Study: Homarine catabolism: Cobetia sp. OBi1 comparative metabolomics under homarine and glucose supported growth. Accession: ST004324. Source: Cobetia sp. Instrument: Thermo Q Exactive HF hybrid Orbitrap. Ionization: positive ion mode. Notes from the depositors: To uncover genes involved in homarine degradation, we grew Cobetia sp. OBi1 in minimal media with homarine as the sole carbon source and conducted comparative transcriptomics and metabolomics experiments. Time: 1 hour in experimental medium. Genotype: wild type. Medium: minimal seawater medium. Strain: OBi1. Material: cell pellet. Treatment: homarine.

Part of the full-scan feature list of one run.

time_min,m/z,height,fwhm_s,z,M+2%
11.88,193.002,6.0e4,105,-,-
11.88,226.011,5.3e4,9,-,-
11.88,142.050,4.8e4,12,-,-
11.88,179.035,2.0e4,119,-,-
11.88,680.481,9.1e3,23,-,-
11.88,398.994,9.1e3,42,-,-
11.88,399.891,9.0e3,24,-,-
11.90,204.087,7.8e4,12,-,-
11.90,205.082,5.9e4,19,-,-
11.90,324.046,3.2e4,12,-,-
11.90,186.076,2.9e4,11,-,-
11.90,170.045,1.6e4,9,-,-
11.90,284.995,1.5e4,13,-,-
11.90,346.028,1.1e4,7,-,-
11.90,247.993,1.0e4,6,-,-
11.90,166.046,8.9e3,15,-,-
11.90,357.099,7.9e3,6,-,-
11.90,227.435,7.9e3,11,-,-
11.92,263.013,6.4e4,13,-,-
11.92,194.998,2.8e4,90,-,-
11.92,308.057,2.5e4,15,-,-
11.92,88.022,2.1e4,14,-,-
11.92,179.056,1.6e4,35,-,-
11.92,243.027,1.6e4,15,-,-
11.92,402.023,1.2e4,12,-,-
11.92,357.046,1.2e4,15,-,-
11.92,473.265,8.5e3,49,-,-
11.93,314.065,3.7e4,14,-,-
11.93,168.946,9.8e3,14,-,-
11.93,71.050,9.8e3,66,-,-
11.95,233.125,3.1e4,15,-,-
11.95,278.995,1.4e4,24,-,-
11.95,413.042,1.4e4,16,-,-
11.95,133.064,1.2e4,38,-,-
11.95,286.096,1.0e4,10,-,-
11.95,290.064,1.0e4,9,-,-
11.97,80.948,2.8e4,35,-,-
11.97,295.019,9.6e3,10,-,-
11.97,163.033,8.7e3,10,-,-
11.99,278.903,3.8e4,20,-,-
11.99,169.002,1.0e4,89,-,-
11.99,310.045,9.8e3,17,-,-
11.99,166.059,9.2e3,37,-,-
12.00,218.937,2.4e4,23,-,-
12.00,560.080,2.3e4,10,-,-
12.00,261.121,2.2e4,100,-,-
12.00,335.979,2.1e4,31,-,-
12.00,356.881,1.4e4,23,-,-
12.00,106.046,1.0e4,40,-,-
12.00,324.077,1.0e4,33,-,-
12.00,240.919,9.2e3,14,-,-
12.00,300.885,8.8e3,12,-,-
12.00,136.076,8.7e3,18,-,-
12.00,111.081,7.8e3,11,-,-
12.02,139.988,4.2e4,107,-,-
12.02,276.119,2.8e4,11,-,-
12.02,453.122,2.3e4,10,-,-
12.02,141.984,1.6e4,101,-,-
12.02,306.130,1.4e4,13,-,-
12.02,170.101,8.7e3,62,-,-
12.02,350.958,8.6e3,10,-,-
12.02,247.166,7.9e3,19,-,-
12.04,207.018,6.3e4,105,-,-
12.04,272.981,4.8e4,12,-,-
12.04,216.985,4.0e4,12,-,-
12.04,448.167,3.0e4,14,-,-
12.04,250.998,2.9e4,9,-,-
12.04,246.080,2.1e4,26,-,-
12.04,249.064,1.3e4,18,-,-
12.04,300.977,1.2e4,18,-,-
12.04,401.888,1.1e4,17,-,-
12.04,323.057,9.7e3,39,-,-
12.04,146.165,9.2e3,110,-,-
12.04,230.140,8.5e3,18,-,-
12.06,98.985,8.5e4,13,-,-
12.06,195.003,6.6e4,13,-,-
12.06,178.986,6.3e4,112,-,-
12.06,140.011,5.3e4,14,-,-
12.06,313.997,3.8e4,129,-,-
12.06,181.015,3.5e4,106,-,-
12.06,200.968,2.8e4,38,-,-
12.06,209.013,2.6e4,97,-,-
12.06,180.982,2.6e4,99,-,-
12.06,294.962,2.1e4,12,-,-
12.06,235.081,8.9e3,14,-,-
12.08,250.093,4.4e4,14,-,-
12.08,208.935,2.9e4,35,-,-
12.08,214.984,2.1e4,99,-,-
12.08,176.962,1.1e4,12,-,-
12.09,275.135,3.4e4,12,-,-
12.09,145.061,1.8e4,14,-,-
12.09,82.946,1.3e4,31,-,-
12.09,151.087,8.0e3,13,-,-
12.11,269.111,1.3e4,7,-,-
12.13,202.964,1.1e4,31,-,-
12.13,259.090,1.1e4,10,-,-
12.13,333.039,8.9e3,6,-,-
12.13,179.064,8.4e3,29,-,-
12.13,137.107,7.8e3,7,-,-
12.15,189.005,5.6e4,12,-,-
12.15,193.009,2.7e4,10,-,-
12.15,182.997,2.3e4,10,-,-
12.15,188.948,2.0e4,97,-,-
12.15,222.950,1.2e4,29,-,-
12.15,181.034,9.8e3,28,-,-
12.15,228.998,9.7e3,5,-,-
12.15,223.057,8.2e3,7,-,-
12.17,227.082,2.5e4,10,-,-
12.17,362.024,2.1e4,11,-,-
12.17,184.980,1.8e4,12,-,-
12.17,311.057,1.5e4,8,-,-
12.17,233.021,1.0e4,11,-,-
12.17,204.979,1.0e4,10,-,-
12.17,103.123,9.8e3,31,-,-
12.17,418.019,9.7e3,10,-,-
12.17,384.980,9.6e3,17,-,-
12.17,307.032,9.0e3,5,-,-
12.17,357.099,8.2e3,19,-,-
12.18,196.108,8.7e4,4,-,-
12.18,143.082,8.2e4,6,-,-
12.18,162.076,6.6e4,6,-,-
12.18,162.998,5.0e4,11,-,-
12.18,156.991,3.7e4,137,-,-
12.18,211.039,2.6e4,10,-,-
12.18,220.083,2.2e4,13,-,-
12.18,243.059,1.8e4,9,-,-
12.18,158.986,1.5e4,103,-,-
12.18,226.048,1.5e4,12,-,-
12.18,469.939,1.4e4,33,-,-
12.18,240.143,1.0e4,126,-,-
12.18,385.011,9.4e3,8,-,-
12.18,721.507,8.5e3,27,-,-
12.18,316.045,8.0e3,5,-,-
12.20,216.995,8.5e4,12,-,-
12.20,342.070,4.5e4,14,-,-
12.20,425.003,3.6e4,14,-,-
12.20,369.007,3.2e4,13,-,-
12.20,215.988,8.1e3,7,-,-
12.22,195.013,6.5e4,12,-,-
12.22,97.029,2.9e4,16,-,-
12.22,232.969,1.4e4,10,-,-
12.22,197.008,1.0e4,94,-,-
12.22,85.040,9.8e3,12,-,-
12.24,403.021,1.8e4,15,-,-
12.24,652.054,1.3e4,15,-,-
12.24,238.977,1.2e4,9,-,-
12.24,194.006,8.2e3,13,-,-
12.24,262.104,8.1e3,8,-,-
12.24,72.045,8.0e3,26,-,-
12.25,233.113,6.2e4,12,-,-
12.25,190.057,4.7e4,10,-,-
12.25,172.024,2.6e4,10,-,-
12.25,446.985,1.7e4,13,-,-
12.25,348.029,1.2e4,13,-,-
12.25,276.108,1.0e4,12,-,-
12.25,126.019,8.5e3,6,-,-
12.27,608.090,8.0e4,13,1,-
12.27,235.093,1.3e4,9,-,-
12.27,571.152,1.2e4,11,-,-
12.29,180.087,7.4e4,13,-,-
12.29,630.072,3.8e4,13,-,-
12.29,544.214,1.8e4,8,-,-
12.29,336.048,1.8e4,13,-,-
12.29,447.347,8.7e3,42,-,-
12.29,294.093,8.1e3,6,-,-
12.31,625.116,6.4e4,13,1,-
12.31,212.975,2.1e4,12,-,-
12.31,549.171,1.9e4,7,-,-
12.31,272.088,1.4e4,17,-,-
12.31,383.400,8.8e3,34,-,-
12.31,156.981,8.5e3,13,-,-
12.32,206.967,1.7e4,12,-,-
12.32,701.182,9.5e3,9,-,-
12.34,300.985,1.2e4,9,-,-
12.34,179.064,9.0e3,25,-,-
12.34,251.052,8.4e3,4,-,-
12.36,393.120,4.9e4,14,-,-
12.36,296.030,3.0e4,11,-,-
12.36,545.150,2.9e4,11,-,-
12.36,726.348,2.5e4,10,-,-
12.36,379.150,1.8e4,16,-,-
12.36,567.132,8.9e3,10,-,-
12.38,731.303,4.6e4,10,-,-
12.38,371.187,2.9e4,14,-,-
12.38,588.234,1.5e4,15,-,-
12.38,392.117,8.7e3,5,-,-
12.38,725.344,8.6e3,7,-,-
12.41,143.082,5.2e4,7,-,-
12.41,435.105,2.2e4,11,-,-
12.41,418.160,2.0e4,12,-,-
12.41,141.074,1.6e4,5,-,-
12.41,183.010,1.5e4,79,-,-
12.41,483.110,1.4e4,13,-,-
12.41,730.300,1.3e4,10,-,-
12.41,133.064,1.1e4,42,-,-
12.41,400.222,9.6e3,9,-,-
12.41,217.089,9.1e3,35,-,-
12.43,196.108,6.0e4,5,-,-
12.43,399.128,4.7e4,16,-,-
12.43,461.129,4.2e4,16,-,-
